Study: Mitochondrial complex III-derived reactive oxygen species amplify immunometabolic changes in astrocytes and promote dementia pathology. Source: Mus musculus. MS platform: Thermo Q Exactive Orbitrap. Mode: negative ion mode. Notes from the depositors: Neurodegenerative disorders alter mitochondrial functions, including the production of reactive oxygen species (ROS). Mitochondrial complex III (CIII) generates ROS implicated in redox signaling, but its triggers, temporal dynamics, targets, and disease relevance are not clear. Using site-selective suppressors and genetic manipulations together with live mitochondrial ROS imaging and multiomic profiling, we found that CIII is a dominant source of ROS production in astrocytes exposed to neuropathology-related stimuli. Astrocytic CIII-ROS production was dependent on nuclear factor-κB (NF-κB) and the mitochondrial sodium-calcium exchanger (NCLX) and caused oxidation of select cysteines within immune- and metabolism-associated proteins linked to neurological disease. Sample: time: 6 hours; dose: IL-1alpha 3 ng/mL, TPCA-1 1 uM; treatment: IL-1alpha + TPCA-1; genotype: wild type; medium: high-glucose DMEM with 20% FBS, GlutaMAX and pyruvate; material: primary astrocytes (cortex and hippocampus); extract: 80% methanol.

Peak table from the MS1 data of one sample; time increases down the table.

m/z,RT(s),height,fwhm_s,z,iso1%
123.902,676,9.4e4,25,-,-
386.002,676,6.6e4,13,-,-
386.016,676,4.8e4,9,-,-
942.218,676,4.7e4,7,-,-
139.007,676,3.8e4,15,-,-
289.070,676,3.6e4,7,-,-
148.044,676,3.6e4,8,-,-
388.066,677,1.5e5,13,1,34
555.116,677,1.1e5,11,-,-
329.061,677,1.0e5,24,-,-
548.095,677,7.0e4,8,-,-
325.990,677,5.4e4,11,-,-
138.031,677,5.4e4,8,-,-
794.262,677,4.9e4,11,-,-
894.200,677,3.7e4,6,-,-
216.013,677,3.6e4,25,-,-
116.934,677,3.3e4,8,-,-
406.001,678,1.7e5,12,-,-
612.201,678,5.7e4,12,-,-
101.036,678,3.7e4,8,-,-
228.099,678,3.5e4,17,-,-
404.052,679,2.4e5,18,1,33
241.012,679,1.3e5,18,-,-
306.047,679,1.2e5,20,-,-
90.028,679,8.8e4,104,-,-
171.020,679,8.2e4,72,-,-
344.032,679,6.8e4,24,-,-
657.111,679,6.6e4,15,-,-
203.030,679,5.7e4,29,-,-
631.176,679,4.2e4,7,-,-
145.050,680,2.3e5,90,-,-
92.975,680,1.8e5,100,-,-
100.004,680,1.4e5,102,-,-
143.108,680,1.0e5,394,-,-
283.264,680,9.6e4,38,-,-
335.074,680,7.2e4,12,-,-
151.051,680,6.8e4,81,-,-
388.000,680,6.7e4,14,-,-
298.028,680,5.1e4,7,-,-
260.088,680,4.6e4,13,-,-
487.180,680,4.0e4,11,-,-
230.012,680,3.2e4,11,-,-
611.198,682,2.4e5,9,-,-
106.041,682,8.7e4,76,-,-
305.099,682,7.6e4,14,-,-
277.050,682,6.5e4,17,-,-
211.001,682,6.4e4,13,-,-
227.015,682,4.4e4,9,-,-
366.042,682,4.0e4,11,-,-
446.009,682,3.6e4,14,-,-
202.072,683,1.3e5,15,-,-
633.180,683,7.9e4,11,-,-
242.985,683,7.8e4,14,-,-
171.102,683,6.9e4,59,-,-
377.001,683,5.8e4,11,-,-
410.049,683,4.9e4,12,-,-
334.071,683,4.8e4,11,-,-
295.093,683,4.2e4,9,-,-
135.056,683,3.3e4,26,-,-
382.550,684,2.9e5,14,2,33
156.912,684,2.8e5,5,-,-
146.033,684,1.1e5,11,-,-
326.096,684,1.1e5,17,-,-
554.176,684,1.1e5,11,-,-
327.076,684,6.1e4,15,-,-
430.159,684,5.3e4,6,-,-
330.053,684,4.6e4,7,-,-
173.056,684,4.4e4,13,-,-
140.010,684,4.1e4,8,-,-
161.035,684,4.0e4,12,-,-
407.003,684,3.8e4,12,-,-
184.037,684,3.7e4,9,-,-
145.998,685,1.7e5,14,-,-
426.035,685,1.1e5,23,-,-
146.064,685,8.7e4,12,-,-
154.087,685,8.3e4,86,-,-
146.029,685,8.1e4,7,-,-
476.100,685,7.9e4,10,-,-
591.182,685,6.6e4,12,-,-
576.158,685,6.0e4,14,-,-
126.056,685,5.9e4,81,-,-
416.115,685,5.4e4,7,-,-
498.133,685,4.4e4,13,-,-
185.118,685,4.2e4,5,-,-
601.129,685,4.0e4,8,-,-
263.088,685,3.6e4,9,-,-
149.994,685,3.6e4,27,-,-
259.012,685,3.4e4,13,-,-
74.025,686,2.3e5,56,-,-
228.049,686,1.8e5,14,-,-
431.090,686,1.7e5,14,-,-
293.098,686,1.7e5,11,-,-
475.113,686,1.5e5,12,-,-
363.097,686,1.4e5,14,-,-
269.075,686,1.1e5,13,-,-
322.071,686,9.5e4,14,-,-
343.090,686,9.4e4,10,-,-
250.019,686,9.2e4,15,-,-
497.078,686,7.5e4,10,-,-
766.106,686,6.7e4,14,-,-
416.128,686,6.5e4,8,-,-
413.080,686,5.8e4,12,-,-
203.991,686,5.6e4,7,-,-
135.031,686,5.4e4,18,-,-
184.970,686,4.5e4,10,-,-
141.067,686,4.4e4,12,-,-
248.090,686,3.4e4,13,-,-
245.971,688,3.8e5,13,-,-
229.083,688,3.4e5,13,-,-
280.103,688,3.4e5,13,1,11
168.027,688,3.3e5,14,-,-
329.111,688,3.3e5,12,1,12
183.970,688,3.1e5,13,-,-
204.004,688,2.6e5,17,-,-
337.062,688,2.6e5,13,-,-
228.036,688,2.4e5,13,-,-
337.050,688,1.7e5,12,1,12
441.099,688,1.4e5,7,-,-
201.981,688,1.4e5,13,-,-
497.095,688,1.2e5,11,-,-
427.156,688,1.1e5,8,-,-
488.161,688,1.0e5,13,-,-
391.020,688,6.8e4,68,-,-
130.039,688,6.4e4,16,-,-
246.971,688,6.3e4,10,-,-
112.922,688,5.9e4,11,-,-
129.032,688,5.2e4,13,-,-
227.960,688,5.2e4,10,-,-
121.041,688,4.2e4,16,-,-
456.098,688,4.1e4,7,-,-
475.097,689,2.2e5,13,-,-
193.035,689,1.8e5,14,-,-
196.028,689,1.5e5,12,-,-
331.055,689,1.3e5,11,-,-
615.125,689,9.9e4,13,-,-
252.000,689,8.4e4,11,-,-
455.081,689,6.9e4,8,-,-
249.098,689,6.3e4,11,-,-
155.010,689,6.0e4,32,-,-
153.019,689,5.3e4,44,-,-
317.057,689,5.1e4,8,-,-
359.044,689,5.0e4,6,-,-
413.045,689,4.9e4,18,-,-
124.007,690,4.0e5,13,-,-
146.055,690,3.7e5,11,-,-
75.009,690,3.6e5,82,-,-
244.022,690,3.0e5,12,-,-
146.001,690,1.9e5,8,-,-
160.053,690,1.4e5,12,-,-
94.980,690,1.1e5,69,-,-
146.059,690,1.0e5,11,-,-
152.035,690,6.6e4,59,-,-
156.998,690,5.9e4,52,-,-
397.988,690,5.9e4,12,-,-
192.033,690,5.3e4,10,-,-
327.997,690,5.1e4,8,-,-
167.035,690,4.9e4,53,-,-
71.517,690,4.1e4,8,-,-
320.011,691,2.8e5,11,-,-
152.002,691,2.2e5,12,-,-
455.094,691,2.1e5,11,-,-
120.038,691,1.8e5,97,-,-
364.037,691,1.2e5,11,-,-
206.001,691,1.0e5,11,-,-
468.011,691,8.7e4,11,-,-
146.034,691,8.6e4,13,-,-
243.044,691,7.5e4,39,-,-
390.034,691,7.5e4,8,-,-
450.172,691,5.7e4,11,-,-
173.045,691,5.7e4,36,-,-
573.126,691,4.1e4,8,-,-
136.051,691,4.1e4,30,-,-
230.086,691,3.6e4,7,-,-
448.016,691,3.6e4,10,-,-
172.061,691,3.6e4,25,-,-
256.919,691,3.5e4,16,-,-
329.084,692,3.1e5,8,1,21
220.028,692,1.7e5,11,-,-
322.113,692,1.1e5,8,-,-
595.108,692,7.1e4,10,-,-
455.114,692,5.8e4,10,-,-
108.045,692,5.4e4,30,-,-
268.049,692,5.2e4,6,-,-
345.070,692,5.1e4,13,-,-
412.145,692,4.5e4,6,-,-
204.033,692,4.3e4,7,-,-
202.018,692,4.2e4,10,-,-
367.051,692,4.0e4,8,-,-
155.021,692,3.3e4,17,-,-
258.038,694,2.8e5,11,-,-
351.078,694,2.0e5,10,-,-
257.078,694,1.3e5,11,-,-
351.065,694,1.3e5,11,-,-
343.127,694,9.1e4,10,-,-
197.986,694,8.0e4,11,-,-
147.020,694,7.5e4,63,-,-
469.110,694,6.8e4,10,-,-
151.040,694,6.2e4,87,-,-
344.018,694,5.6e4,8,-,-
406.018,694,5.1e4,14,-,-
